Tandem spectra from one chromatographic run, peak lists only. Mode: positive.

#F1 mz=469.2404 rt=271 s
[73.8923,14]
[107.0858,17]
[111.0833,13]
[119.0848,12]
[123.0379,15]
[124.0844,11]
[133.1032,16]
[135.0781,16]
[142.0765,12]
[147.0760,15]
[149.0996,14]
[158.0684,13]
[163.0742,14]
[169.0836,18]
[171.0991,22]
[173.1295,13]
[199.1108,13]
[201.1700,11]
[211.0934,15]
[225.1039,11]
[237.1095,11]
[245.1402,14]
[250.1530,11]
[259.1552,16]
[263.1359,15]
[267.1198,14]
[268.1191,14]
[281.1312,19]
[315.1880,14]
[317.1711,14]
[321.1858,11]
[409.2410,11]
[434.3159,11]
[467.2271,35]
[467.2789,21]
[469.2437,100]

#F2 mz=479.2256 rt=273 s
[105.0653,14]
[119.0891,10]
[122.0366,11]
[137.0640,13]
[145.1021,15]
[147.1190,19]
[149.0996,9]
[149.8923,10]
[151.1082,16]
[153.0935,9]
[154.0965,11]
[157.1007,15]
[161.1022,19]
[163.1233,10]
[176.0771,12]
[179.0013,9]
[179.1059,10]
[191.1144,10]
[209.1137,10]
[213.1607,11]
[219.0989,10]
[253.0856,11]
[267.1163,17]
[287.1235,10]
[291.1161,11]
[291.1492,10]
[295.1624,11]
[296.1744,10]
[303.1546,10]
[342.1286,11]
[419.2457,10]
[422.2639,10]
[476.3195,10]
[477.2499,24]
[477.2836,25]
[479.2267,100]

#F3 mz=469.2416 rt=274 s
[91.0518,14]
[93.0669,7]
[105.0692,13]
[107.0819,7]
[112.0779,8]
[112.1076,7]
[117.0754,8]
[121.0629,8]
[122.0717,8]
[123.0822,9]
[133.0992,13]
[135.0785,10]
[135.1165,10]
[141.0730,9]
[143.0811,9]
[147.0784,8]
[148.0842,8]
[159.0819,9]
[159.1221,9]
[181.0663,9]
[188.0270,8]
[191.1042,8]
[193.1244,8]
[208.1160,9]
[218.1450,8]
[226.1019,11]
[241.1501,9]
[245.1462,11]
[285.1136,8]
[291.1552,9]
[319.1425,8]
[326.6868,8]
[351.2157,8]
[424.2757,8]
[467.2602,9]
[469.2403,100]

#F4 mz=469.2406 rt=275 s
[97.1020,7]
[106.8525,7]
[107.0530,9]
[109.0340,10]
[109.0637,10]
[109.1017,11]
[111.0792,7]
[119.0826,8]
[121.0681,8]
[123.0402,15]
[123.0793,7]
[129.0720,8]
[135.1163,12]
[145.1088,7]
[147.1178,10]
[149.0954,19]
[163.1079,10]
[171.0988,11]
[171.1161,10]
[175.0856,7]
[181.1226,7]
[185.1343,9]
[197.1272,11]
[217.1224,13]
[219.1210,7]
[240.1229,8]
[254.9976,7]
[262.1436,7]
[286.1586,7]
[305.1313,7]
[349.2413,8]
[453.3462,9]
[467.2288,10]
[467.2690,19]
[467.3052,9]
[469.2440,100]

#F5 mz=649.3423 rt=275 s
[105.0685,37]
[121.0664,40]
[125.0947,77]
[139.0743,39]
[145.1027,40]
[149.0925,47]
[157.0841,40]
[171.0994,35]
[177.0880,37]
[195.0968,41]
[213.1122,41]
[227.1285,100]
[245.1381,40]
[267.1306,39]
[301.1604,43]
[306.1429,38]
[307.1472,52]
[317.1790,41]
[335.1506,47]
[337.1725,38]
[361.2027,57]
[363.1680,45]
[365.1326,37]
[370.2214,36]
[447.2174,36]
[449.2496,37]
[461.2397,40]
[533.2745,43]
[543.3315,36]
[593.3297,36]
[613.3322,37]
[646.3684,35]
[647.2974,64]
[647.3332,83]
[647.3423,64]
[647.3947,66]

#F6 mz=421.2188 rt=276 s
[95.0521,10]
[103.0676,10]
[105.0738,21]
[115.0574,11]
[123.0789,10]
[130.0724,10]
[143.0558,12]
[143.0818,11]
[151.1120,10]
[156.0898,13]
[165.1296,11]
[173.0970,10]
[173.1289,11]
[175.0671,12]
[181.0555,12]
[185.0613,10]
[187.0385,11]
[187.0793,10]
[196.1564,10]
[201.1589,12]
[211.0975,44]
[223.1305,10]
[226.1435,13]
[229.1496,19]
[233.1144,39]
[234.1292,11]
[245.1498,10]
[257.0338,11]
[271.1765,11]
[281.3521,12]
[305.1842,14]
[364.2291,13]
[373.2400,11]
[405.2688,11]
[419.2427,100]
[421.2210,51]

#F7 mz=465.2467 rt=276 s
[95.0540,14]
[104.0607,14]
[105.0004,11]
[109.0963,15]
[121.1004,17]
[131.0904,11]
[135.0840,16]
[147.0792,12]
[147.1154,10]
[150.8066,10]
[153.0922,18]
[162.0710,11]
[167.0653,14]
[173.1492,10]
[196.1032,11]
[208.1212,10]
[214.1575,10]
[215.0705,11]
[221.2661,11]
[223.0919,16]
[231.1417,11]
[241.0988,16]
[243.1386,11]
[245.1498,13]
[249.1084,18]
[249.1981,11]
[257.1622,10]
[271.1143,10]
[282.1398,10]
[342.1652,10]
[368.1712,12]
[405.2159,15]
[459.3908,10]
[463.2114,14]
[463.2743,29]
[465.2503,100]

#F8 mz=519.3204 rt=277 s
[107.0849,6]
[109.0623,8]
[111.0804,11]
[121.0607,7]
[131.0866,7]
[137.0951,11]
[145.1023,8]
[147.1202,9]
[163.0716,8]
[167.1116,7]
[175.1461,6]
[179.0877,6]
[192.1087,6]
[206.1245,7]
[209.0437,6]
[209.1300,6]
[217.1506,9]
[225.1151,7]
[233.1582,7]
[249.1382,8]
[261.1562,8]
[322.1632,7]
[333.1597,6]
[335.1832,8]
[351.1689,7]
[376.2424,7]
[377.1968,6]
[401.2260,7]
[462.2806,6]
[491.3155,6]
[501.2635,6]
[501.3044,6]
[502.3602,6]
[517.2775,27]
[517.3094,25]
[519.3266,100]

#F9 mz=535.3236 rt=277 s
[107.0835,10]
[119.0883,10]
[124.9964,17]
[141.0698,11]
[184.0740,31]
[193.1205,18]
[207.1406,10]
[209.1146,9]
[227.1243,10]
[245.1453,9]
[249.1470,21]
[251.1219,10]
[291.1661,9]
[291.2101,9]
[308.2304,10]
[319.1792,10]
[320.1584,9]
[334.2046,11]
[335.1822,14]
[336.1782,10]
[355.1859,9]
[361.2073,10]
[378.1980,9]
[391.1930,11]
[393.2276,18]
[417.2170,15]
[419.2370,22]
[420.2364,20]
[429.2726,10]
[435.2383,10]
[438.2537,10]
[477.2792,16]
[517.3091,18]
[518.3160,17]
[533.3057,60]
[535.3254,100]

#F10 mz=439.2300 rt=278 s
[105.0663,22]
[106.0748,16]
[107.0889,20]
[114.9848,14]
[117.0623,16]
[125.0043,15]
[125.0597,18]
[125.0961,22]
[130.0791,26]
[131.0789,22]
[137.0564,14]
[137.0958,14]
[140.0630,15]
[141.0649,14]
[145.0593,16]
[145.1050,16]
[151.1169,16]
[163.0773,15]
[163.1154,22]
[165.0946,15]
[171.0778,17]
[174.0896,19]
[175.0785,16]
[179.2033,15]
[181.1196,16]
[183.0972,19]
[224.1205,16]
[245.1745,16]
[263.1682,15]
[282.1572,29]
[309.1210,15]
[321.1696,17]
[335.2231,16]
[436.2783,24]
[437.2616,43]
[439.2299,100]

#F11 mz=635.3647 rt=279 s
[95.0876,21]
[107.0828,19]
[109.0641,21]
[121.1015,18]
[125.0965,16]
[131.0810,17]
[151.0759,17]
[173.0891,16]
[175.1082,17]
[207.0923,18]
[213.1115,23]
[227.1288,43]
[245.1363,17]
[267.1145,16]
[292.1575,19]
[305.1611,20]
[307.1807,22]
[335.1809,35]
[349.1986,28]
[351.1788,21]
[351.2248,18]
[365.1916,22]
[375.2207,17]
[387.2409,17]
[388.2471,17]
[407.1733,16]
[420.2473,16]
[461.2360,21]
[519.2845,20]
[519.2994,24]
[533.3209,20]
[561.3292,16]
[563.2976,21]
[617.3635,24]
[633.3492,55]
[635.3708,100]

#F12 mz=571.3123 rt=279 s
[96.0354,39]
[105.0696,47]
[109.0667,63]
[123.0445,48]
[125.0930,58]
[135.0796,51]
[139.0748,65]
[145.9983,40]
[150.1138,41]
[153.0761,39]
[155.1133,39]
[157.0849,55]
[163.1124,62]
[165.0902,61]
[171.1034,42]
[177.0897,66]
[183.0953,40]
[191.1048,47]
[195.1046,45]
[227.1179,90]
[231.1221,39]
[245.1365,93]
[252.1265,56]
[273.1412,44]
[275.2006,58]
[329.2322,51]
[335.1785,50]
[359.1841,55]
[399.2704,50]
[409.2278,47]
[415.2460,63]
[427.2162,43]
[568.3331,48]
[568.3676,70]
[569.2748,79]
[569.3302,100]

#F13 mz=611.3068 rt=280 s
[105.0676,16]
[111.0818,16]
[119.0835,19]
[122.1023,17]
[123.0820,20]
[125.0954,17]
[149.0562,16]
[159.0790,19]
[159.1159,16]
[165.0907,16]
[189.1286,21]
[193.0780,16]
[207.1422,15]
[211.1138,15]
[213.1111,18]
[223.1290,22]
[239.1230,18]
[241.1084,15]
[267.1548,27]
[273.1051,16]
[281.1461,16]
[317.2105,15]
[343.1514,16]
[353.1997,16]
[395.2070,29]
[401.2077,19]
[409.2253,17]
[423.1981,28]
[437.2225,15]
[449.2681,18]
[451.2003,16]
[509.2780,16]
[591.3080,23]
[608.3422,21]
[609.3315,84]
[611.3110,100]

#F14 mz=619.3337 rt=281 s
[97.0995,31]
[105.0686,32]
[107.0842,46]
[123.0821,36]
[125.0945,100]
[133.0991,33]
[149.0961,28]
[151.0756,59]
[153.0948,30]
[171.1008,79]
[193.0854,27]
[207.0931,29]
[221.1141,28]
[227.1269,94]
[227.1568,31]
[228.1336,26]
[235.0975,32]
[245.1398,42]
[261.1446,31]
[291.1072,38]
[303.1539,27]
[333.1665,27]
[335.1814,59]
[335.2168,46]
[395.2037,41]
[397.2022,30]
[401.2260,42]
[413.2123,52]
[415.2313,65]
[416.2325,31]
[431.2217,49]
[433.2282,37]
[501.2592,29]
[601.3295,43]
[603.3422,27]
[617.3625,68]

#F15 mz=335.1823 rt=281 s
[89.0096,8]
[91.0510,8]
[97.0612,10]
[99.9801,7]
[104.9982,7]
[105.0696,10]
[106.0788,7]
[109.0638,16]
[120.0783,7]
[120.9952,9]
[123.0996,8]
[156.0797,8]
[161.0699,9]
[163.0417,7]
[181.0633,9]
[186.1067,8]
[186.8126,9]
[189.0670,7]
[192.1416,9]
[192.1774,8]
[193.0798,8]
[195.1021,8]
[205.1234,8]
[207.0359,8]
[214.0903,9]
[217.0682,8]
[217.1209,8]
[221.1831,7]
[224.9994,9]
[232.1692,10]
[235.0960,8]
[253.2318,8]
[291.1819,10]
[298.1928,7]
[318.2134,10]
[335.1824,100]

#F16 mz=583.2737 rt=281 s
[107.0888,12]
[111.0425,14]
[123.0413,14]
[125.0946,18]
[149.0992,11]
[151.0799,11]
[169.0474,11]
[171.1030,10]
[173.1335,12]
[177.1304,17]
[183.0958,12]
[193.1178,15]
[207.1009,12]
[211.0934,15]
[227.1304,11]
[245.1332,14]
[263.1703,10]
[267.1224,16]
[267.1607,14]
[275.1890,11]
[308.1463,11]
[309.2118,12]
[363.2209,18]
[395.1674,24]
[396.1683,12]
[396.2207,10]
[409.1816,15]
[423.2090,10]
[437.2072,25]
[463.2784,16]
[464.3107,13]
[467.2711,11]
[563.3422,16]
[580.3512,19]
[581.3647,38]
[583.2728,100]

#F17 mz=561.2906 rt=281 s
[107.0839,23]
[121.0975,20]
[125.0950,35]
[139.0738,36]
[145.1026,19]
[157.0799,18]
[159.1141,20]
[171.0987,36]
[177.0907,19]
[191.1058,26]
[213.1121,28]
[227.1266,100]
[228.1357,24]
[233.1141,16]
[249.1462,21]
[259.1310,31]
[273.1543,15]
[277.1360,20]
[279.1643,21]
[291.1231,16]
[305.1740,17]
[307.1904,21]
[347.2088,16]
[360.2254,17]
[377.2198,31]
[397.2195,29]
[415.2297,22]
[421.2485,21]
[445.2550,16]
[447.2675,38]
[448.2731,16]
[475.2986,16]
[503.3007,17]
[527.2810,17]
[545.3418,20]
[559.3187,64]

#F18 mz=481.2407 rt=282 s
[45.0055,10]
[54.0532,8]
[81.0934,8]
[95.0442,8]
[105.0797,9]
[109.0638,12]
[123.0794,8]
[161.0573,9]
[163.0748,8]
[166.1292,8]
[167.1088,9]
[171.1131,14]
[173.1345,8]
[177.1317,8]
[179.1047,12]
[187.1525,11]
[191.1011,9]
[192.1030,9]
[195.0521,9]
[202.1243,8]
[210.1633,9]
[211.0882,9]
[213.1270,13]
[215.1340,8]
[217.1200,10]
[233.1154,9]
[247.1335,9]
[303.2374,9]
[312.1593,8]
[351.0976,8]
[361.1764,9]
[419.2531,9]
[435.2572,8]
[479.0602,9]
[479.2734,8]
[481.2419,100]

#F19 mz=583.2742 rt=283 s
[123.0785,34]
[125.0941,19]
[133.1099,22]
[145.0969,22]
[149.0973,16]
[157.0914,18]
[163.1110,18]
[171.0997,32]
[175.1120,24]
[185.1036,15]
[187.1273,16]
[211.0918,18]
[227.1257,16]
[228.1346,18]
[235.1371,22]
[255.1322,16]
[260.1770,19]
[265.1445,18]
[267.1290,21]
[279.1531,21]
[317.1389,19]
[335.1879,15]
[353.2187,16]
[364.2262,28]
[380.2237,23]
[381.2051,17]
[395.1679,36]
[396.1844,21]
[437.2074,19]
[465.2700,25]
[549.3036,18]
[563.3334,19]
[580.3509,44]
[581.3398,95]
[581.3479,44]
[583.2739,100]

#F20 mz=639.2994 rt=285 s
[97.1023,9]
[107.0837,8]
[123.0788,10]
[125.0978,15]
[167.0703,10]
[167.1127,7]
[171.1047,21]
[191.1369,7]
[193.1241,7]
[203.0781,8]
[205.0850,9]
[211.0926,18]
[225.0790,8]
[225.1605,8]
[227.1323,8]
[231.1086,8]
[267.1198,8]
[273.0951,8]
[307.1744,8]
[335.1328,8]
[407.2081,9]
[425.2055,10]
[437.2087,22]
[451.1965,15]
[451.2279,12]
[452.2034,11]
[455.2229,11]
[579.3082,15]
[595.3073,13]
[619.3141,10]
[623.3210,12]
[636.3768,9]
[637.2824,9]
[637.3386,17]
[637.3734,16]
[639.3018,100]

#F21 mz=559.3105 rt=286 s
[95.0871,39]
[97.0654,28]
[107.0842,38]
[123.0836,25]
[125.0643,24]
[135.0804,26]
[151.1116,40]
[155.0876,31]
[171.0971,35]
[191.1140,30]
[191.1396,20]
[195.1243,26]
[211.0934,34]
[227.1282,46]
[243.1217,20]
[245.1373,32]
[267.1864,24]
[277.2110,21]
[291.1589,21]
[307.1874,25]
[319.1903,31]
[348.1864,20]
[361.2012,21]
[363.2140,40]
[373.1973,23]
[375.2090,34]
[403.2320,23]
[417.2300,22]
[419.2430,32]
[421.2357,26]
[445.2637,21]
[505.2518,24]
[543.3246,37]
[545.3498,21]
[557.3116,80]
[559.3187,100]

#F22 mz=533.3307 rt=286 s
[104.1076,35]
[107.0842,38]
[125.0960,65]
[128.1157,30]
[139.0699,33]
[149.0995,37]
[153.0898,31]
[163.1087,30]
[171.1014,71]
[184.0730,70]
[193.1218,33]
[217.1454,45]
[227.1225,66]
[235.0897,32]
[245.1399,35]
[249.1502,35]
[289.1426,33]
[319.1493,34]
[333.1965,41]
[335.1816,31]
[347.1835,30]
[351.1730,30]
[355.2055,46]
[373.2256,61]
[387.2357,32]
[417.2190,32]
[418.2250,39]
[419.2335,41]
[435.2339,34]
[445.2451,29]
[459.2791,38]
[515.3135,40]
[517.3062,41]
[518.3303,31]
[531.2829,100]
[531.3432,48]

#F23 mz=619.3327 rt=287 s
[97.0973,29]
[111.0818,28]
[117.0717,32]
[125.0991,31]
[129.0672,28]
[131.0841,35]
[139.0729,51]
[149.0945,28]
[155.1077,27]
[171.1036,60]
[173.0992,38]
[177.1257,27]
[213.1077,34]
[227.1266,67]
[245.1356,30]
[251.1318,30]
[267.1537,24]
[333.1612,31]
[377.2161,28]
[381.2433,26]
[385.2190,36]
[403.2054,28]
[411.2097,29]
[413.2220,32]
[421.2388,34]
[427.2231,27]
[431.2241,39]
[431.2928,31]
[433.2291,36]
[435.2194,26]
[461.2403,34]
[527.3208,26]
[561.3091,30]
[600.3774,30]
[601.3625,35]
[617.3630,100]

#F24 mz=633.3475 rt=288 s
[97.1040,28]
[109.1033,40]
[123.0800,47]
[125.0972,58]
[133.0985,37]
[135.0780,28]
[137.0932,39]
[145.0986,35]
[151.0402,33]
[153.0846,31]
[157.0854,45]
[161.0964,28]
[171.1004,62]
[177.0878,34]
[180.1149,28]
[189.1235,29]
[213.1122,74]
[227.1272,100]
[228.1319,33]
[245.1354,35]
[253.1437,40]
[275.1661,32]
[333.1700,29]
[335.2215,29]
[391.2104,28]
[393.2210,30]
[397.2238,30]
[419.2492,36]
[445.2420,48]
[473.2552,37]
[477.2803,33]
[491.2504,32]
[493.2920,37]
[617.3448,31]
[631.3410,93]
[631.3893,28]

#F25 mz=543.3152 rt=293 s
[107.0860,42]
[109.0661,52]
[109.1030,46]
[125.0609,54]
[125.0960,71]
[131.0881,47]
[133.1015,58]
[135.0516,61]
[135.0819,55]
[147.0814,60]
[149.0924,47]
[151.1202,49]
[171.1071,50]
[173.0968,51]
[173.1309,54]
[175.1487,38]
[177.0930,40]
[181.1170,57]
[185.1289,47]
[189.0900,53]
[191.1041,42]
[213.1160,43]
[217.1465,38]
[223.1316,41]
[235.1176,47]
[262.9200,38]
[263.1217,45]
[267.1597,43]
[275.2069,46]
[281.1626,41]
[293.2148,55]
[295.1929,43]
[377.1376,49]
[441.2350,38]
[541.2749,43]
[543.3117,100]

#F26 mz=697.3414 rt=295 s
[107.0840,10]
[109.0988,9]
[121.0984,14]
[133.1023,15]
[147.1129,10]
[153.0892,9]
[163.1100,9]
[169.1163,10]
[171.1030,16]
[196.1173,10]
[211.0964,10]
[223.1423,10]
[225.1174,9]
[225.1533,9]
[283.1126,17]
[284.1195,11]
[291.1769,9]
[311.1747,9]
[333.2089,9]
[339.1738,12]
[349.1978,8]
[351.2070,11]
[411.2510,9]
[437.2217,21]
[453.2377,9]
[457.2155,9]
[507.3019,12]
[509.2342,25]
[509.3299,9]
[510.2405,10]
[581.3693,10]
[695.3522,17]
[695.3919,22]
[695.4100,12]
[695.4666,12]
[697.3434,100]

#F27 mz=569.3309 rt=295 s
[107.0828,8]
[123.0755,8]
[125.0555,8]
[125.0945,14]
[129.0629,7]
[135.0785,10]
[139.1108,7]
[151.0733,11]
[153.0901,12]
[159.1164,9]
[165.0864,7]
[193.1187,11]
[209.1121,8]
[212.0940,9]
[227.1257,36]
[239.7533,7]
[245.0983,7]
[248.1351,7]
[249.1121,10]
[286.1855,7]
[339.2107,7]
[369.2263,7]
[381.2252,22]
[387.2327,8]
[409.2202,42]
[411.2362,7]
[413.2191,7]
[437.2468,8]
[549.2847,7]
[549.3092,8]
[555.3272,7]
[566.3382,11]
[567.2878,14]
[567.2963,12]
[567.3459,34]
[569.3293,100]

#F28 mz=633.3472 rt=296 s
[93.0715,52]
[105.0772,57]
[121.1028,56]
[125.0978,100]
[135.0806,52]
[135.1140,47]
[145.0999,51]
[149.0932,47]
[171.0999,84]
[179.1144,48]
[189.1301,45]
[207.0991,60]
[211.0725,52]
[215.1421,49]
[227.1271,73]
[228.1246,71]
[251.1454,46]
[277.1768,63]
[301.1545,46]
[305.1409,48]
[307.1516,56]
[317.1774,47]
[339.1760,49]
[351.2206,48]
[361.1966,66]
[415.2210,47]
[419.2400,86]
[433.2593,71]
[435.2360,48]
[445.2475,64]
[489.2373,50]
[519.2927,61]
[533.2514,47]
[577.3457,68]
[613.3275,64]
[631.3517,91]

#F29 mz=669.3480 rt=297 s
[107.0844,16]
[111.0406,14]
[111.0773,12]
[121.1027,15]
[125.0984,32]
[149.0980,13]
[169.0875,12]
[171.1048,15]
[173.0942,14]
[217.1241,12]
[225.1163,16]
[227.1289,24]
[251.1222,15]
[262.0341,12]
[265.1574,17]
[267.1171,21]
[275.1982,13]
[283.1610,12]
[287.1652,16]
[311.1953,14]
[333.1864,13]
[343.1544,23]
[347.1745,16]
[353.2698,12]
[355.2184,12]
[401.2160,14]
[421.2323,12]
[437.2201,22]
[437.2580,14]
[480.2681,15]
[481.2392,24]
[483.2540,15]
[493.2397,15]
[666.4136,13]
[667.3301,68]
[669.3459,100]

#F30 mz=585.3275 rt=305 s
[97.0992,43]
[121.0946,19]
[125.1011,31]
[127.1188,19]
[129.0695,27]
[133.0980,28]
[151.1104,21]
[153.0881,60]
[165.0873,24]
[171.0774,20]
[171.1007,33]
[175.1148,27]
[183.0679,19]
[193.1273,21]
[196.1204,19]
[202.0824,19]
[213.1122,21]
[215.1337,23]
[219.1331,20]
[227.1289,54]
[228.1786,20]
[239.1425,24]
[245.1382,21]
[263.1933,23]
[293.2188,25]
[305.1958,25]
[323.1816,26]
[335.1889,21]
[397.2212,40]
[401.2297,24]
[412.3209,23]
[448.2131,19]
[569.3345,19]
[582.2925,50]
[583.3146,100]
[585.3253,59]

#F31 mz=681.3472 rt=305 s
[107.0788,11]
[109.1056,13]
[123.0779,11]
[125.0983,13]
[133.0981,10]
[145.0267,11]
[149.0902,11]
[163.1135,11]
[171.1004,17]
[177.0899,11]
[184.0714,16]
[207.0965,10]
[209.1127,11]
[211.0900,13]
[267.1205,19]
[283.1274,11]
[293.1356,9]
[335.2165,10]
[337.2058,9]
[337.2397,13]
[379.2242,11]
[415.2493,10]
[437.2025,13]
[453.1732,11]
[461.2428,10]
[481.2378,14]
[493.2448,27]
[621.3517,10]
[637.3340,9]
[648.3009,10]
[678.3727,10]
[678.3966,12]
[679.3428,29]
[679.3904,26]
[679.4297,18]
[681.3431,100]

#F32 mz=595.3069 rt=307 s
[95.0482,10]
[107.0866,8]
[125.0922,7]
[138.0630,10]
[151.0746,8]
[159.1158,9]
[175.0770,11]
[181.0830,9]
[185.1351,11]
[189.1226,9]
[191.1095,9]
[209.1120,8]
[227.1298,7]
[249.1495,8]
[267.1483,8]
[293.1807,12]
[295.1950,7]
[305.1799,8]
[309.1660,8]
[335.1877,9]
[337.2031,7]
[337.2350,10]
[351.2140,8]
[393.2323,10]
[407.2063,18]
[421.2130,14]
[423.1937,11]
[435.2299,8]
[437.2047,15]
[533.3214,7]
[535.2922,8]
[551.3773,8]
[557.3032,10]
[592.3386,10]
[593.3326,56]
[595.3083,100]

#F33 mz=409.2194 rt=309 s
[95.0520,20]
[107.0889,14]
[108.0809,13]
[109.0983,19]
[119.0824,14]
[131.0834,17]
[135.0435,15]
[141.0720,15]
[150.1016,16]
[157.9284,15]
[163.1158,16]
[165.1304,15]
[166.9932,16]
[167.9299,14]
[183.0998,15]
[191.1287,20]
[205.1149,15]
[206.1214,14]
[209.0522,15]
[242.0709,15]
[243.0960,20]
[248.1725,16]
[256.8009,17]
[267.1215,24]
[279.0918,16]
[307.1419,15]
[309.1629,16]
[345.1654,15]
[349.2484,14]
[355.1331,16]
[373.1859,14]
[389.2305,14]
[392.2215,14]
[393.1712,15]
[407.2388,29]
[409.2190,100]

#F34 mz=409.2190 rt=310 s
[80.8859,13]
[89.0209,12]
[123.0807,13]
[125.1022,10]
[140.9894,12]
[143.0891,20]
[145.0992,14]
[145.9287,11]
[149.0972,10]
[155.0332,12]
[156.0649,13]
[159.0650,10]
[165.1244,18]
[168.1052,10]
[169.0937,12]
[181.8456,10]
[185.1261,11]
[189.1300,11]
[191.0710,10]
[194.1141,11]
[195.1174,10]
[198.0714,11]
[202.1470,11]
[205.1510,12]
[209.0728,16]
[209.1817,11]
[214.8797,11]
[223.0918,14]
[249.1195,11]
[257.0706,12]
[262.2047,10]
[276.1962,10]
[299.1484,12]
[311.1381,12]
[407.2479,22]
[409.2177,100]

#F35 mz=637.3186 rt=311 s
[121.0954,12]
[123.0774,17]
[137.0988,15]
[145.0988,18]
[151.1119,11]
[153.0888,12]
[159.0851,11]
[171.1041,11]
[173.0975,12]
[187.1082,15]
[189.1327,12]
[197.0777,12]
[199.1485,11]
[207.0981,11]
[209.0813,19]
[211.0957,11]
[212.0958,11]
[227.1315,18]
[231.1827,15]
[322.2015,14]
[325.1950,15]
[335.1867,11]
[349.2004,12]
[355.1729,17]
[397.2245,14]
[423.1984,15]
[423.2374,11]
[437.2196,19]
[449.2140,18]
[451.2357,14]
[463.2167,11]
[581.2599,14]
[635.3399,37]
[635.3740,44]
[635.4206,12]
[637.3176,100]

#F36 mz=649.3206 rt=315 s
[109.1019,13]
[121.0708,12]
[121.1003,13]
[135.1104,12]
[139.0729,11]
[145.0975,14]
[147.1193,12]
[151.1148,14]
[153.0844,13]
[159.1162,11]
[167.1035,11]
[193.1173,18]
[209.0799,17]
[209.1151,12]
[212.1248,16]
[227.1294,17]
[235.0920,16]
[237.0761,12]
[249.1083,27]
[251.1268,12]
[297.1762,12]
[317.1790,12]
[335.1796,11]
[393.2224,11]
[407.2339,11]
[423.2034,14]
[453.2008,12]
[461.2138,15]
[465.2464,16]
[475.2399,13]
[479.2219,12]
[593.3348,11]
[646.3985,19]
[647.3532,32]
[647.3879,28]
[649.3260,100]

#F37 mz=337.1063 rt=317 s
[93.0697,10]
[96.0122,9]
[105.0336,11]
[105.0637,9]
[109.0632,9]
[110.0601,11]
[123.0867,10]
[132.0596,9]
[146.0635,10]
[149.0621,11]
[151.1183,10]
[159.1254,9]
[160.9886,12]
[161.0526,10]
[166.0031,10]
[167.0758,10]
[167.1297,12]
[174.0742,11]
[179.0761,11]
[186.1044,13]
[197.1241,13]
[202.1304,10]
[209.1503,9]
[211.1710,11]
[217.1214,9]
[223.0386,12]
[235.1026,9]
[241.1935,9]
[259.1231,11]
[277.0928,10]
[283.1965,12]
[318.2070,12]
[320.1537,11]
[335.1982,13]
[335.2321,9]
[337.1041,100]

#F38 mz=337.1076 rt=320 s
[65.0659,9]
[91.0565,12]
[105.0308,22]
[109.0235,13]
[120.9930,15]
[128.0618,12]
[136.9925,14]
[147.0067,12]
[147.9824,28]
[151.1167,9]
[154.9787,10]
[155.0084,13]
[155.0827,10]
[160.9924,20]
[162.0202,15]
[163.0723,11]
[163.1205,10]
[178.9984,25]
[183.0272,12]
[187.1226,14]
[197.0121,12]
[197.0484,8]
[211.0695,12]
[213.0704,8]
[217.1210,8]
[220.9969,11]
[221.1565,12]
[227.1371,14]
[235.0473,10]
[265.2755,11]
[267.1442,10]
[299.8571,12]
[301.2119,15]
[317.7561,10]
[335.2206,12]
[337.1051,100]

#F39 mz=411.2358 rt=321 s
[61.9836,6]
[115.0552,5]
[119.0861,7]
[120.0937,5]
[123.1174,12]
[123.1659,5]
[127.0424,5]
[129.0584,6]
[133.0551,5]
[146.0609,5]
[149.0951,6]
[151.0433,6]
[155.0580,5]
[157.0959,6]
[160.9893,5]
[161.0918,5]
[165.0768,6]
[171.1325,5]
[175.1144,5]
[179.0756,6]
[179.1262,5]
[191.1755,6]
[201.1626,6]
[203.1143,5]
[211.1006,10]
[222.0387,5]
[222.2136,5]
[228.0372,5]
[229.1405,7]
[230.0655,6]
[255.1341,6]
[303.2308,5]
[307.1874,7]
[341.1470,5]
[366.2354,5]
[411.2325,100]

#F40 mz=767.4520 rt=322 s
[121.0644,7]
[122.1046,7]
[125.0952,9]
[149.0961,7]
[155.1065,8]
[171.0983,8]
[184.1022,9]
[191.1411,7]
[193.1205,7]
[195.0967,9]
[209.1558,7]
[211.1079,7]
[227.1272,9]
[251.1282,7]
[261.1561,8]
[309.1792,7]
[352.2267,8]
[353.2274,12]
[369.2358,9]
[379.2395,7]
[383.2617,7]
[411.2330,28]
[428.2255,7]
[437.2142,24]
[441.1973,7]
[449.2613,11]
[453.2467,9]
[463.2898,7]
[511.3433,8]
[579.3467,19]
[593.3270,9]
[625.3030,7]
[653.3625,7]
[655.3412,7]
[765.4271,14]
[767.4532,100]

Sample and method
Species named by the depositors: Homo sapiens
Mass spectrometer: maXis
Preparation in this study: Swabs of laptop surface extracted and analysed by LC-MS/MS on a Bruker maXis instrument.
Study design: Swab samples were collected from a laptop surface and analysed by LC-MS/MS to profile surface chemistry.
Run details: setting: laptop surface; material: laptop surface swab
Title: laptop v3
Keywords: Laptop
Accession: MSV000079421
